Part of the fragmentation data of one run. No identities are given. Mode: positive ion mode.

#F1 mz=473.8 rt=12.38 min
#M/Z	intensity
410.4	100
402.1	73
455.1	55
456.3	34
441.1	22
415.3	14
436.9	13
160.1	12
310.1	9
441.8	6
413.3	6
352.0	6
464.0	6
409.7	5
437.8	5
428.4	5
425.4	5
418.1	5
403.3	5
447.8	5
405.7	4
429.4	4

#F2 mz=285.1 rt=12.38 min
#M/Z	intensity
267.0	100
201.1	48
222.9	45
257.1	37
186.9	35
222.1	33
275.3	31
249.0	27
276.8	23
229.0	22
276.1	21
211.1	21
185.1	20
243.2	15
226.3	15
255.3	14
270.1	14
161.1	14
210.2	13
189.1	11
269.2	11
159.4	11

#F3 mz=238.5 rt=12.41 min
#M/Z	intensity
207.1	100
115.9	93
183.1	85
209.9	82
221.2	62
211.1	54
192.1	43
220.2	43
83.9	37
182.3	34
169.1	33
197.1	30
96.8	29
195.1	26
195.9	21
157.1	21
141.0	18
235.0	17
111.7	15
154.2	15
179.1	14
223.1	14

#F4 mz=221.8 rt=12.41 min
#M/Z	intensity
204.1	100
194.1	39
190.5	38
184.2	29
151.9	24
210.9	23
221.6	18
165.9	16
165.2	16
176.1	16
148.2	14
207.0	14
150.8	13
173.9	12
198.8	11
191.4	10
161.9	10
200.7	9
209.4	9
175.0	8
138.0	8
218.1	6

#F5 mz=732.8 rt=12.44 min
#M/Z	intensity
714.0	100
700.2	34
715.2	32
724.0	27
701.5	24
716.2	20
722.8	17
696.6	16
591.1	15
377.2	14
660.8	14
682.4	13
601.1	13
400.0	12
704.7	11
707.4	11
610.7	10
570.6	10
567.1	9
638.0	8
504.3	8
568.0	8

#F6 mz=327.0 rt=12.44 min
#M/Z	intensity
309.2	100
291.3	91
116.0	67
232.9	52
295.2	52
308.6	33
289.0	30
159.2	30
250.7	27
147.1	26
229.1	24
162.9	23
105.0	22
312.7	21
311.7	20
273.2	19
255.3	18
281.0	17
152.9	17
317.5	17
238.2	15
242.9	15

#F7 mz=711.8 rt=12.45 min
#M/Z	intensity
693.2	100
694.3	58
680.3	37
679.3	30
687.1	21
702.4	21
652.3	21
537.6	21
696.8	19
689.8	18
667.5	18
533.8	17
500.4	17
583.9	17
675.2	16
546.0	15
664.0	15
676.3	14
582.8	14
614.1	14
639.1	13
654.3	12

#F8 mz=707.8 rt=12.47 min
#M/Z	intensity
690.2	100
689.2	74
675.3	20
672.3	18
546.2	14
671.1	13
685.9	11
642.9	10
439.0	10
448.6	9
676.3	9
691.3	8
594.4	8
541.8	8
545.2	7
699.3	7
641.3	7
633.4	6
621.0	6
663.1	6
490.4	5
588.9	5

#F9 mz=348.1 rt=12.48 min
#M/Z	intensity
330.2	100
331.3	51
288.2	33
339.0	24
252.2	20
279.3	17
290.7	12
303.3	12
348.1	12
134.1	10
320.3	10
290.1	9
278.5	9
243.9	8
304.3	8
169.9	8
148.8	8
294.7	8
244.8	8
280.3	7
196.2	7
305.1	7

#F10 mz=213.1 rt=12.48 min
#M/Z	intensity
195.0	100
185.1	55
171.1	36
156.9	26
201.0	23
181.0	22
212.7	19
143.0	17
167.1	16
168.0	13
156.2	12
141.9	10
198.9	9
169.1	9
121.0	9
205.4	8
155.1	8
149.2	7
71.9	7
203.4	6
129.0	5
177.0	5

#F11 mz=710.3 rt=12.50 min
#M/Z	intensity
691.2	100
692.2	59
693.3	12
674.3	12
673.6	11
677.6	10
532.7	10
655.2	8
669.8	8
665.8	6
664.5	6
672.7	5
630.1	5
587.8	4
541.4	4
699.2	4
656.4	4
622.2	4
547.2	4
579.4	4
650.6	4
526.3	4

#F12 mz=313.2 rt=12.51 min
#M/Z	intensity
295.1	100
204.9	78
281.2	68
199.1	40
148.9	37
304.2	35
204.3	34
271.1	32
249.2	31
296.2	28
254.0	26
277.0	26
253.3	21
256.1	20
270.4	17
269.2	16
200.0	16
244.2	16
303.6	16
217.1	15
198.2	14
230.6	14

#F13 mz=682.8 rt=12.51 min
#M/Z	intensity
370.3	100
665.1	43
664.1	37
352.3	36
353.1	30
334.7	19
369.4	15
565.0	14
368.8	12
351.1	11
647.3	10
618.2	8
637.0	8
650.2	7
566.8	7
547.0	7
365.9	6
628.8	6
367.9	6
621.2	6
673.8	6
519.7	5

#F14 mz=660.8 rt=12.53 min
#M/Z	intensity
642.3	100
628.4	29
643.3	25
499.1	22
616.5	20
624.2	18
651.9	17
644.6	14
629.3	13
513.7	12
620.3	12
528.8	11
546.2	11
579.1	11
651.1	10
547.1	10
560.2	10
641.6	10
570.4	10
502.3	10
645.3	10
601.3	9

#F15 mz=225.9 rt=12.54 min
#M/Z	intensity
225.8	100
180.2	18
208.0	12
116.1	11
198.0	10
156.0	9
189.6	8
166.2	6
104.8	5
184.1	4
170.0	4
123.1	3
216.6	3
207.4	3
194.2	3
94.9	2
144.1	2
211.1	2
125.9	2
80.7	2
173.0	2
78.9	2

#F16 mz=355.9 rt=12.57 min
#M/Z	intensity
338.1	100
227.0	85
337.2	68
226.0	47
200.1	43
324.4	39
223.1	30
222.5	26
115.9	26
195.0	25
306.3	24
237.1	17
320.3	16
354.3	15
154.1	15
228.1	15
336.5	15
355.6	13
270.0	13
272.4	13
347.0	12
242.2	12

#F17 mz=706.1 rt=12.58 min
#M/Z	intensity
375.1	100
688.2	29
687.2	21
376.2	13
392.8	5
591.7	5
368.9	5
670.3	4
540.3	4
645.4	4
669.4	4
378.4	4
379.2	4
690.6	4
353.3	3
593.2	3
629.1	3
391.6	3
661.1	3
674.4	3
683.1	3
696.9	3

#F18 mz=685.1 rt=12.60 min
#M/Z	intensity
371.8	100
667.2	55
666.2	54
370.3	53
353.1	52
354.1	32
497.1	30
566.1	27
649.2	21
355.1	18
648.1	15
281.1	12
369.2	11
335.8	10
334.3	8
565.2	7
282.2	7
653.3	7
336.7	6
335.1	6
567.0	6
525.7	5

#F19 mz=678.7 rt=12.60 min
#M/Z	intensity
661.2	100
660.2	90
633.5	79
370.1	50
645.9	48
634.3	46
619.8	43
603.9	43
550.1	33
653.2	32
635.1	32
368.8	30
556.5	30
387.0	27
646.6	26
616.4	25
530.8	24
366.4	24
561.3	24
598.0	23
642.1	23
623.6	22

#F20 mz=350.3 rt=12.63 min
#M/Z	intensity
341.1	100
332.0	82
333.0	55
291.1	39
281.1	32
350.3	25
271.0	19
282.3	17
252.2	16
221.1	15
258.1	14
280.2	13
251.2	12
318.2	11
291.9	11
290.3	11
295.0	10
235.3	10
253.0	9
274.5	8
334.5	8
320.4	7

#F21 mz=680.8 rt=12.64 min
#M/Z	intensity
662.2	100
351.2	56
368.5	52
663.3	48
350.1	30
654.3	25
645.1	24
370.4	20
353.3	20
563.7	18
636.2	17
643.8	16
671.9	15
649.5	15
367.4	14
533.2	14
648.4	13
561.9	13
578.5	13
618.2	11
637.9	10
552.8	10

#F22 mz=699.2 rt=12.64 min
#M/Z	intensity
369.1	100
386.2	22
681.2	12
385.1	9
350.3	7
268.6	6
367.3	4
680.4	4
381.6	3
581.0	3

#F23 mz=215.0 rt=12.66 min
#M/Z	intensity
159.0	100
157.8	45
197.1	32
173.4	32
145.1	22
171.1	19
169.1	17
186.2	15
198.8	13
131.1	13
178.9	12
141.7	11
187.2	11
94.8	10
206.1	10
118.7	9
155.0	8
92.9	7
172.4	7
156.2	7
115.8	6
200.6	6

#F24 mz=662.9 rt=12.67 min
#M/Z	intensity
644.1	100
645.2	58
653.4	29
635.5	28
618.1	23
646.5	20
626.5	17
619.2	16
370.7	13
500.5	13
642.9	13
654.4	13
531.0	11
586.6	11
627.4	10
603.3	9
590.0	9
516.2	9
566.3	8
377.3	8
353.3	8
544.5	8

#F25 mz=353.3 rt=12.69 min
#M/Z	intensity
335.2	100
235.1	25
352.9	17
241.2	15
253.1	14
195.1	14
194.3	13
240.2	9
334.1	8
193.2	8
321.1	7
115.8	6
317.1	6
289.0	5
222.9	5
343.9	5
351.5	4
220.1	4
307.1	3
164.0	3
329.9	3
237.3	3

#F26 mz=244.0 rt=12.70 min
#M/Z	intensity
226.1	100
174.0	69
184.6	56
182.3	41
202.1	40
233.4	36
221.0	33
235.2	27
214.3	25
217.2	23
216.2	20
173.2	20
230.4	20
203.4	17
144.0	17
188.0	16
105.0	16
149.0	15
125.9	14
134.0	12
126.9	12
163.4	11

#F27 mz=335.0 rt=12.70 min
#M/Z	intensity
317.3	100
316.4	68
303.2	33
180.1	21
191.3	18
181.0	17
247.1	15
327.1	15
289.0	15
192.2	14
220.3	13
164.4	13
275.4	12
299.3	11
104.6	10
321.1	10
194.3	10
215.1	10
201.3	10
318.2	10
266.1	8
274.3	8

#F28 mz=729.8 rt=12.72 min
#M/Z	intensity
712.2	100
711.2	77
400.2	34
374.2	25
708.6	23
378.3	22
693.3	18
720.8	15
571.4	15
369.1	15
546.3	15
671.1	14
377.2	14
685.5	14
697.1	14
567.5	13
698.0	12
367.2	11
681.1	10
632.4	9
666.4	9
375.4	9

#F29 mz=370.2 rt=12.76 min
#M/Z	intensity
352.2	100
338.2	23
361.1	20
334.1	14
287.6	12
286.5	11
229.0	10
242.2	9
324.1	9
353.2	9
204.0	8
214.1	8
217.3	7
310.4	6
315.3	6
341.7	6
200.0	5
282.2	5
306.1	5
328.3	5
300.3	5
299.3	5

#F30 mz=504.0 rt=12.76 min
#M/Z	intensity
486.1	100
485.2	78
495.0	75
467.3	37
471.2	33
494.3	32
472.3	30
343.3	26
459.3	24
476.0	22
495.8	20
341.3	20
310.3	19
458.1	18
387.1	17
441.4	17
432.3	16
371.2	15
347.8	15
354.4	14
443.3	14
251.0	14

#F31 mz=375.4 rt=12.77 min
#M/Z	intensity
357.1	100
305.1	44
358.2	38
259.1	26
347.2	18
366.1	17
277.1	17
219.1	13
306.2	7
207.0	7
287.1	7
260.1	7
276.5	6
338.7	5
322.3	5
339.3	5
312.1	4
375.7	4
309.3	3
278.2	3
317.1	3
373.4	3

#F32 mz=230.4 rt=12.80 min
#M/Z	intensity
212.0	100
202.1	42
184.0	15
188.9	11
213.0	7
185.1	7
221.3	6
171.2	5
172.2	5
203.2	4
186.3	3
162.0	3
218.5	3
148.1	3
187.8	3
200.1	3
198.1	2
133.0	2

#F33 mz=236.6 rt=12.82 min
#M/Z	intensity
195.0	100
180.9	90
209.1	70
218.9	57
167.0	32
208.1	30
221.2	27
159.0	23
193.0	18
221.9	18
183.0	17
177.0	16
204.9	15
165.8	15
143.9	14
193.8	14
209.8	13
125.0	13
141.0	12
224.6	12
181.6	11
212.8	10

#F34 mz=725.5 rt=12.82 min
#M/Z	intensity
707.2	100
706.2	59
374.4	36
708.4	33
716.2	20
703.3	16
679.9	14
484.2	13
681.0	13
540.2	11
650.7	11
692.2	10
689.3	10
616.9	10
648.1	9
373.5	9
532.0	9
609.1	9
608.2	9
709.6	8
652.2	8
667.4	8

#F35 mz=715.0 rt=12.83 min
#M/Z	intensity
696.2	100
697.2	56
482.7	35
682.3	32
657.3	28
374.0	27
671.4	25
618.4	24
602.4	23
380.2	22
703.1	22
678.1	21
704.9	20
400.2	20
658.5	20
683.4	19
695.5	18
678.8	17
660.8	17
552.3	17
664.4	17
585.6	17

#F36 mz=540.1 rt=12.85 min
#M/Z	intensity
522.2	100
521.1	67
407.3	36
192.0	25
441.3	24
495.1	23
176.0	16
531.4	15
507.5	14
508.2	14
503.1	13
193.1	12
468.1	12
318.2	10
530.3	10
496.2	10
384.7	10
524.2	10
440.4	9
480.3	9
270.8	9
395.0	8

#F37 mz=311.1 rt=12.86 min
#M/Z	intensity
293.1	100
113.9	37
275.1	24
98.9	7
273.1	6
97.8	6
126.0	6
279.1	6
143.9	6
182.8	4
294.1	4
246.9	4
288.0	3
223.0	3
265.1	3
281.1	3
175.1	3
219.1	2
241.0	2
256.9	2
251.2	2
239.1	2

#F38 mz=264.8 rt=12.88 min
#M/Z	intensity
247.1	100
149.9	78
93.8	72
255.8	61
137.8	56
149.0	46
160.1	43
229.2	37
250.6	33
185.7	33
222.0	29
223.2	28
175.7	25
249.3	23
246.0	23
201.2	23
204.2	22
209.2	21
235.3	21
190.1	18
144.0	17
221.1	17

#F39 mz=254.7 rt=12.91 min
#M/Z	intensity
237.1	100
213.1	59
236.1	41
212.0	35
199.1	32
227.3	29
248.6	29
130.1	26
240.3	24
226.4	24
211.2	23
194.4	23
170.8	22
156.9	22
104.8	20
252.5	15
184.3	14
85.7	14
209.3	13
239.5	13
126.1	11
145.0	11

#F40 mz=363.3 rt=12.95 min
#M/Z	intensity
345.1	100
293.1	68
193.1	40
265.1	40
331.1	36
333.1	35
220.9	28
346.1	28
247.1	22
313.1	12
264.5	11
233.2	10
348.3	8
292.1	6
293.8	5
266.2	5
194.1	5
281.5	5
310.8	5
263.3	4
120.9	4
267.2	4

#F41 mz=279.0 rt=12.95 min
#M/Z	intensity
204.7	100
261.0	69
148.9	23
243.2	12
191.0	9
215.2	7
270.6	6
223.1	5
151.0	5
173.1	5
145.2	5
235.8	4
251.1	3
159.2	3
209.2	3
269.8	3
262.2	3
247.0	3
219.1	3
233.0	3
163.0	2
234.7	2

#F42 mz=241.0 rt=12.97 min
#M/Z	intensity
223.2	100
210.2	45
181.0	36
195.0	34
178.6	30
232.2	27
226.0	25
213.0	24
222.2	19
106.2	19
199.1	19
176.9	17
203.2	14
121.1	14
171.9	13
146.8	13
212.3	12
136.9	12
196.3	12
128.0	12
143.1	10
205.3	8

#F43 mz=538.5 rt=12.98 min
#M/Z	intensity
520.1	100
440.2	51
192.0	40
406.2	34
521.3	25
388.2	25
176.1	19
390.3	12
318.1	12
502.2	12
494.3	11
441.4	8
407.3	8
197.1	7
236.2	7
300.3	6
177.1	6
422.1	6
288.2	6
271.2	6
166.0	6
529.3	5

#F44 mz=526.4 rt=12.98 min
#M/Z	intensity
394.2	100
395.2	14
376.1	13
429.1	6
508.2	6
443.7	4
381.1	4
377.3	3
507.6	2
494.2	2

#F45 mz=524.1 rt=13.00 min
#M/Z	intensity
379.0	100
492.1	30
506.1	16
430.9	14
505.4	11
491.3	6
383.3	5
514.4	4
396.2	3
322.0	3
281.0	3
474.3	3
351.1	3
490.1	3
463.1	3
510.0	3
434.4	2
433.7	2
324.0	2

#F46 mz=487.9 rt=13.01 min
#M/Z	intensity
470.2	100
469.2	99
265.2	72
451.0	57
199.0	54
443.4	50
479.2	44
444.4	40
452.2	39
304.0	35
455.1	34
276.1	32
430.1	25
356.9	24
409.3	22
459.1	22
456.3	20
437.4	19
431.0	19
471.2	18
374.2	17
403.1	16

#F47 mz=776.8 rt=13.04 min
#M/Z	intensity
710.5	100
758.3	87
622.6	70
759.4	39
701.6	35
657.7	31
745.6	24
763.2	23
729.7	23
711.9	20
714.9	20
735.4	18
554.8	18
741.1	16
698.4	16
717.8	14
760.9	13
733.0	12
646.4	12
630.0	12
580.9	12
731.8	12

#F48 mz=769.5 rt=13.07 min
#M/Z	intensity
751.2	100
737.2	45
725.2	39
719.7	30
760.4	25
752.5	23
619.2	23
733.0	21
710.7	21
689.2	20
698.3	20
671.4	19
615.2	18
652.3	18
726.8	18
737.9	18
745.0	17
753.5	17
751.8	16
567.2	15
468.0	14
745.8	14

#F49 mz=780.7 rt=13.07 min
#M/Z	intensity
714.8	100
699.8	79
633.9	63
763.0	24
681.8	8
762.1	6
697.0	4
714.2	3
705.7	3
716.1	3
744.4	3
772.0	2
700.9	2
721.0	2
635.4	2
634.8	2
693.8	2
719.3	2

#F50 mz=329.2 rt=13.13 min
#M/Z	intensity
311.1	100
273.2	31
291.1	22
312.1	20
301.1	19
252.7	16
255.2	13
293.2	12
176.9	12
132.1	12
279.0	11
271.3	10
269.0	10
175.0	10
218.9	9
257.1	8
224.8	8
297.1	8
320.4	8
242.2	7
292.5	7
216.9	7

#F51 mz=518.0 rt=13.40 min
#M/Z	intensity
355.4	100
474.2	56
499.3	55
427.3	45
479.5	42
369.0	40
500.2	38
389.4	32
386.1	31
472.9	28
446.4	26
487.3	23
346.7	23
457.2	22
445.7	21
495.0	21
443.8	21
458.1	21
470.2	20
397.7	20
490.1	19
422.3	16

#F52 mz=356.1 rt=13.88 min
#M/Z	intensity
159.9	100
338.1	100
320.2	23
215.9	17
226.9	10
328.4	8
341.1	5
356.0	4
300.5	2
323.9	2
286.3	2
115.8	2

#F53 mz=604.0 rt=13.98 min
#M/Z	intensity
458.1	100
585.3	24
586.4	12
571.1	10
527.2	10
553.3	9
594.6	5
457.5	4
590.4	4
572.3	4
595.3	3
541.3	3
440.3	3
512.3	3
510.6	3
529.5	3
575.3	3
516.3	2
287.3	2
604.2	2
442.8	2
544.3	2

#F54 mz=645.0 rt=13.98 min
#M/Z	intensity
627.2	100
626.2	69
334.1	55
505.1	41
333.2	29
540.0	22
558.3	20
504.2	20
612.3	19
472.0	19
454.2	16
559.2	15
601.5	12
367.1	10
613.5	9
581.4	9
609.4	9
488.6	8
381.9	7
385.9	7
571.6	7
628.0	7

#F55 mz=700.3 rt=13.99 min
#M/Z	intensity
682.2	100
681.2	57
356.2	52
389.3	44
631.1	36
668.2	23
683.2	20
560.2	17
632.1	14
667.4	13
568.2	11
388.6	11
641.2	10
664.4	9
663.5	9
585.5	7
386.9	6
538.5	6
537.4	6
635.7	6
627.0	5
569.1	5

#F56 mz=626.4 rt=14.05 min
#M/Z	intensity
529.2	100
480.3	90
608.3	35
455.3	33
467.2	18
530.3	12
481.4	12
462.2	8
609.4	7
511.3	7
493.2	5
383.3	3
456.3	3
522.4	2

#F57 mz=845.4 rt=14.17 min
#M/Z	intensity
828.1	100
667.2	36
497.1	20
810.4	18
649.4	16
281.1	13
554.3	4
459.1	2

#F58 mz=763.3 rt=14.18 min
#M/Z	intensity
745.2	100
727.1	84
673.2	81
691.3	78
709.2	71
583.2	63
655.2	49
582.2	24
565.4	21
584.1	20
744.6	19
637.1	16
564.5	12
619.4	11
690.7	10
566.4	7
654.5	7
601.4	6
311.2	2
335.1	2

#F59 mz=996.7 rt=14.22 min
#M/Z	intensity
977.4	100
978.4	75
753.5	47
655.4	36
767.4	29
882.4	27
864.3	26
754.5	24
883.4	19
711.4	18
768.5	18
979.5	17
654.5	16
727.3	14
881.4	14
860.3	14
865.3	12
838.5	11
656.4	11
779.4	11
640.3	10
697.4	10

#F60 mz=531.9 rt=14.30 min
#M/Z	intensity
513.2	100
487.2	93
499.0	61
369.2	59
513.9	57
522.5	44
501.4	42
496.0	37
514.5	35
504.4	34
495.0	32
202.0	23
500.6	21
370.0	20
460.2	19
463.0	19
523.3	18
471.0	17
358.4	16
226.3	16
412.6	15
295.1	14

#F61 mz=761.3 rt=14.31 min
#M/Z	intensity
743.2	100
725.2	76
689.2	66
707.3	65
671.1	62
582.2	52
653.1	42
564.4	22
635.3	19
617.2	9
599.3	5
517.1	3
744.2	2

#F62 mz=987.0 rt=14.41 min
#M/Z	intensity
816.2	100
969.1	17
951.4	12
514.2	10
968.0	7
799.1	6
558.3	6
922.5	6
667.1	5
654.8	5
501.3	5
497.0	5
332.1	5
925.3	4
672.2	4
739.0	4
842.7	3
698.2	3
902.4	3
866.1	3
809.5	3
793.6	3

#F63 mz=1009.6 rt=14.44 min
#M/Z	intensity
991.4	100
767.4	69
669.4	37
992.5	36
860.4	29
878.4	25
711.4	20
654.4	18
838.5	17
768.5	16
895.4	16
741.4	14
793.4	14
721.5	10
652.3	10
848.4	8
861.5	8
670.4	8
879.5	7
877.5	6
896.4	6
409.2	5

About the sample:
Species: Okeania plumata
Instrument: LTQ Advantage Max spectrometer
Study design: Cyanobacterial samples of Okeania plumata analysed by LC-MS/MS for molecular networking on GNPS. The runs appear to be separate collections or isolates with no designed treatment comparison.
Run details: material: cyanobacteria; method: LTQ Advantage Max
Dataset: Cyanobacteria, Okeania plumata
